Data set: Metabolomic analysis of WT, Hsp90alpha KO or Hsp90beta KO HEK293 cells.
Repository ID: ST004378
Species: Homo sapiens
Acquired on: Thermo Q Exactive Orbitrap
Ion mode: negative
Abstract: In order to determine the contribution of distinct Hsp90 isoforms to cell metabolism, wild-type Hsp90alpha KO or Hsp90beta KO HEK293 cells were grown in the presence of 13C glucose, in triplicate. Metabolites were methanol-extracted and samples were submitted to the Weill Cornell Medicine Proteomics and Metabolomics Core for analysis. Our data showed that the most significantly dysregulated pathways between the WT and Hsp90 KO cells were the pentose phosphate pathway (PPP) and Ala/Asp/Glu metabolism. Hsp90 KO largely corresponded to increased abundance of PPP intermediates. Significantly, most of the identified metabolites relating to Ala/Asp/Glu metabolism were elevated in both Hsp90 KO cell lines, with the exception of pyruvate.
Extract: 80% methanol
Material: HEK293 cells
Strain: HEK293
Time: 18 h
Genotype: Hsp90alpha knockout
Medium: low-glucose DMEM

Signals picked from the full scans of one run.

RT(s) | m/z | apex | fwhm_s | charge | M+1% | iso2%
668 | 331.072 | 1.5e5 | 14 | - | - | -
668 | 305.069 | 1.5e5 | 8 | - | - | -
668 | 107.054 | 1.1e5 | 9 | - | - | -
668 | 818.221 | 1.1e5 | 11 | - | - | -
668 | 389.151 | 9.9e4 | 5 | - | - | -
668 | 165.019 | 7.9e4 | 38 | - | - | -
668 | 140.072 | 4.2e4 | 9 | - | - | -
670 | 146.035 | 3.5e5 | 12 | - | - | -
670 | 85.203 | 2.3e5 | 5 | - | - | -
670 | 270.076 | 2.0e5 | 16 | - | - | -
670 | 164.047 | 1.8e5 | 11 | - | - | -
670 | 819.275 | 1.5e5 | 8 | - | - | -
670 | 169.689 | 1.3e5 | 5 | - | - | -
670 | 184.038 | 1.2e5 | 9 | - | - | -
670 | 234.158 | 4.3e4 | 6 | - | - | -
670 | 267.066 | 4.3e4 | 14 | - | - | -
671 | 635.147 | 2.0e5 | 9 | - | - | -
671 | 149.049 | 1.5e5 | 5 | - | - | -
671 | 280.104 | 1.3e5 | 12 | - | - | -
671 | 659.236 | 1.2e5 | 9 | - | - | -
671 | 306.215 | 1.1e5 | 7 | - | - | -
671 | 301.080 | 1.1e5 | 12 | - | - | -
671 | 295.093 | 6.0e4 | 13 | - | - | -
672 | 76.521 | 3.4e5 | 8 | - | - | -
672 | 149.053 | 2.0e5 | 14 | - | - | -
672 | 343.091 | 1.4e5 | 9 | - | - | -
672 | 277.114 | 1.3e5 | 7 | - | - | -
672 | 277.050 | 5.7e4 | 14 | - | - | -
672 | 84.760 | 5.4e4 | 7 | - | - | -
672 | 611.149 | 5.1e4 | 9 | - | - | -
672 | 80.290 | 4.8e4 | 9 | - | - | -
673 | 476.165 | 4.2e5 | 13 | 1 | 25 | -
673 | 431.091 | 2.0e5 | 11 | - | - | -
673 | 128.040 | 1.7e5 | 13 | - | - | -
673 | 185.155 | 1.5e5 | 21 | - | - | -
673 | 478.171 | 1.3e5 | 7 | - | - | -
673 | 113.989 | 4.5e4 | 15 | - | - | -
674 | 228.049 | 2.3e5 | 16 | - | - | -
674 | 257.176 | 1.7e5 | 419 | - | - | -
674 | 144.080 | 5.7e4 | 12 | - | - | -
674 | 176.038 | 5.3e4 | 11 | - | - | -
674 | 80.288 | 5.1e4 | 9 | - | - | -
674 | 601.163 | 4.2e4 | 13 | - | - | -
675 | 229.083 | 3.8e5 | 15 | - | - | -
675 | 171.139 | 3.4e5 | 410 | - | - | -
675 | 593.147 | 3.1e5 | 15 | 1 | 14 | -
675 | 168.028 | 2.0e5 | 18 | - | - | -
675 | 337.357 | 1.8e5 | 5 | - | - | -
675 | 308.098 | 1.7e5 | 11 | - | - | -
675 | 131.071 | 1.5e5 | 69 | - | - | -
675 | 156.122 | 6.0e4 | 8 | - | - | -
675 | 331.055 | 5.1e4 | 6 | - | - | -
675 | 153.019 | 4.9e4 | 13 | - | - | -
677 | 81.088 | 2.2e5 | 7 | - | - | -
677 | 363.098 | 1.9e5 | 12 | - | - | -
677 | 191.056 | 1.2e5 | 7 | - | - | -
677 | 101.061 | 9.8e4 | 18 | - | - | -
678 | 475.146 | 3.3e5 | 14 | - | - | -
678 | 157.087 | 2.7e5 | 418 | - | - | -
678 | 135.045 | 2.6e5 | 416 | - | - | -
678 | 146.071 | 1.3e5 | 7 | - | - | -
678 | 81.086 | 1.2e5 | 4 | - | - | -
678 | 782.242 | 1.1e5 | 11 | - | - | -
678 | 511.124 | 8.5e4 | 19 | - | - | -
678 | 252.000 | 4.4e4 | 15 | - | - | -
679 | 193.035 | 2.6e5 | 21 | - | - | -
679 | 131.045 | 2.3e5 | 14 | - | - | -
679 | 199.039 | 2.3e5 | 12 | - | - | -
679 | 155.046 | 1.9e5 | 111 | - | - | -
679 | 188.067 | 1.7e5 | 9 | - | - | -
679 | 416.141 | 1.6e5 | 11 | - | - | -
679 | 498.147 | 1.1e5 | 7 | - | - | -
679 | 259.036 | 4.0e4 | 5 | - | - | -
680 | 206.077 | 2.9e5 | 13 | - | - | -
680 | 166.018 | 2.6e5 | 14 | - | - | -
680 | 245.078 | 2.4e5 | 11 | - | - | -
680 | 459.086 | 1.6e5 | 13 | - | - | -
680 | 185.057 | 1.4e5 | 13 | - | - | -
680 | 469.126 | 1.3e5 | 7 | - | - | -
680 | 192.034 | 1.2e5 | 13 | - | - | -
680 | 403.060 | 1.2e5 | 26 | - | - | -
680 | 115.015 | 1.2e5 | 22 | - | - | -
680 | 169.087 | 1.1e5 | 15 | - | - | -
680 | 206.001 | 1.1e5 | 22 | - | - | -
680 | 123.056 | 1.0e5 | 17 | - | - | -
680 | 196.028 | 9.2e4 | 7 | - | - | -
680 | 128.031 | 9.2e4 | 9 | - | - | -
680 | 81.089 | 8.9e4 | 9 | - | - | -
680 | 331.046 | 8.3e4 | 6 | - | - | -
680 | 183.005 | 7.5e4 | 8 | - | - | -
680 | 132.049 | 5.5e4 | 26 | - | - | -
680 | 321.037 | 3.8e4 | 8 | - | - | -
680 | 180.066 | 3.4e4 | 8 | - | - | -
681 | 475.111 | 1.9e5 | 18 | - | - | -
681 | 461.115 | 1.1e5 | 8 | - | - | -
681 | 682.136 | 7.1e4 | 14 | - | - | -
681 | 245.971 | 6.7e4 | 14 | - | - | -
681 | 157.026 | 6.7e4 | 8 | - | - | -
681 | 621.151 | 6.5e4 | 14 | - | - | -
681 | 158.127 | 6.4e4 | 20 | - | - | -
681 | 135.030 | 6.4e4 | 6 | - | - | -
683 | 99.009 | 1.6e5 | 9 | - | - | -
683 | 128.010 | 1.1e5 | 56 | - | - | -
683 | 337.063 | 9.1e4 | 8 | - | - | -
683 | 144.992 | 8.8e4 | 11 | - | - | -
683 | 126.905 | 6.8e4 | 19 | - | - | -
683 | 157.062 | 6.0e4 | 51 | - | - | -
683 | 162.982 | 4.9e4 | 11 | - | - | -
684 | 204.004 | 3.1e5 | 35 | - | - | -
684 | 766.121 | 2.8e5 | 18 | - | - | -
684 | 132.024 | 2.4e5 | 5 | - | - | -
684 | 257.078 | 1.9e5 | 15 | - | - | -
684 | 157.050 | 1.5e5 | 59 | - | - | -
684 | 385.058 | 1.3e5 | 11 | - | - | -
684 | 128.040 | 9.4e4 | 14 | - | - | -
684 | 162.418 | 8.5e4 | 5 | - | - | -
684 | 404.053 | 7.4e4 | 21 | - | - | -
684 | 173.118 | 6.5e4 | 15 | - | - | -
684 | 133.041 | 4.7e4 | 11 | - | - | -
685 | 143.108 | 3.6e5 | 419 | - | - | -
685 | 279.083 | 1.1e5 | 9 | - | - | -
685 | 152.035 | 9.6e4 | 5 | - | - | -
685 | 87.045 | 7.9e4 | 20 | - | - | -
685 | 220.028 | 7.8e4 | 12 | - | - | -
685 | 241.217 | 7.7e4 | 9 | - | - | -
685 | 290.048 | 6.8e4 | 14 | - | - | -
685 | 273.092 | 5.9e4 | 17 | - | - | -
685 | 166.051 | 5.8e4 | 18 | - | - | -
685 | 547.121 | 5.4e4 | 9 | - | - | -
685 | 173.045 | 4.7e4 | 13 | - | - | -
685 | 497.093 | 4.6e4 | 8 | - | - | -
686 | 450.173 | 1.7e5 | 15 | - | - | -
686 | 155.071 | 1.2e5 | 19 | - | - | -
686 | 132.021 | 9.8e4 | 12 | - | - | -
686 | 462.149 | 9.0e4 | 7 | - | - | -
686 | 126.056 | 8.9e4 | 24 | - | - | -
686 | 91.031 | 8.0e4 | 7 | - | - | -
686 | 300.103 | 7.4e4 | 9 | - | - | -
686 | 276.102 | 7.3e4 | 15 | - | - | -
686 | 141.056 | 7.2e4 | 51 | - | - | -
686 | 128.072 | 5.3e4 | 39 | - | - | -
687 | 221.077 | 3.0e5 | 17 | - | - | -
687 | 132.070 | 1.1e5 | 12 | - | - | -
687 | 132.038 | 1.1e5 | 14 | - | - | -
687 | 461.096 | 9.0e4 | 8 | - | - | -
687 | 116.007 | 7.7e4 | 15 | - | - | -
687 | 91.050 | 7.5e4 | 33 | - | - | -
687 | 191.986 | 6.6e4 | 9 | - | - | -
687 | 119.939 | 6.5e4 | 5 | - | - | -
687 | 99.045 | 6.3e4 | 11 | - | - | -
687 | 330.999 | 6.2e4 | 20 | - | - | -
687 | 554.117 | 5.9e4 | 14 | - | - | -
687 | 115.023 | 5.6e4 | 17 | - | - | -
687 | 165.067 | 5.4e4 | 11 | - | - | -
687 | 351.073 | 5.4e4 | 17 | - | - | -
687 | 237.124 | 5.2e4 | 9 | - | - | -
688 | 283.105 | 1.4e5 | 18 | - | - | -
688 | 71.014 | 1.3e5 | 9 | - | - | -
688 | 131.989 | 1.2e5 | 8 | - | - | -
688 | 167.046 | 9.1e4 | 14 | - | - | -
688 | 94.030 | 9.0e4 | 12 | - | - | -
688 | 147.077 | 7.0e4 | 7 | - | - | -
688 | 206.057 | 5.3e4 | 13 | - | - | -
688 | 246.029 | 5.0e4 | 12 | - | - | -
690 | 418.069 | 1.0e5 | 7 | - | - | -
690 | 239.129 | 1.0e5 | 9 | - | - | -
690 | 112.015 | 1.0e5 | 25 | - | - | -
690 | 767.122 | 7.8e4 | 14 | - | - | -
690 | 265.067 | 7.7e4 | 8 | - | - | -
690 | 174.077 | 6.5e4 | 15 | - | - | -
690 | 210.311 | 5.7e4 | 5 | - | - | -
691 | 133.027 | 3.2e5 | 15 | - | - | -
691 | 244.022 | 2.9e5 | 31 | - | - | -
691 | 189.989 | 2.4e5 | 12 | - | - | -
691 | 99.009 | 2.3e5 | 12 | - | - | -
691 | 164.072 | 2.3e5 | 75 | - | - | -
691 | 259.057 | 1.4e5 | 9 | - | - | -
691 | 123.020 | 1.3e5 | 32 | - | - | -
691 | 383.552 | 1.1e5 | 19 | 2 | 32 | -
691 | 266.005 | 1.1e5 | 6 | - | - | -
691 | 148.056 | 4.7e4 | 15 | - | - | -
691 | 83.579 | 3.5e4 | 8 | - | - | -
692 | 98.025 | 3.4e5 | 363 | - | - | -
692 | 221.025 | 2.1e5 | 54 | - | - | -
692 | 117.056 | 2.0e5 | 428 | - | - | -
692 | 312.094 | 1.7e5 | 11 | - | - | -
692 | 241.012 | 1.5e5 | 15 | - | - | -
692 | 95.025 | 1.4e5 | 62 | - | - | -
692 | 242.085 | 1.4e5 | 13 | - | - | -
692 | 171.020 | 1.3e5 | 27 | - | - | -
692 | 215.042 | 1.3e5 | 18 | - | - | -
692 | 138.980 | 1.1e5 | 11 | - | - | -
692 | 238.981 | 9.7e4 | 12 | - | - | -
692 | 280.020 | 9.1e4 | 11 | - | - | -
692 | 278.981 | 9.0e4 | 18 | - | - | -
692 | 260.980 | 8.8e4 | 5 | - | - | -
692 | 139.051 | 8.4e4 | 13 | - | - | -
692 | 435.092 | 8.1e4 | 7 | - | - | -
692 | 172.098 | 3.9e4 | 15 | - | - | -
693 | 239.061 | 3.7e5 | 13 | - | - | -
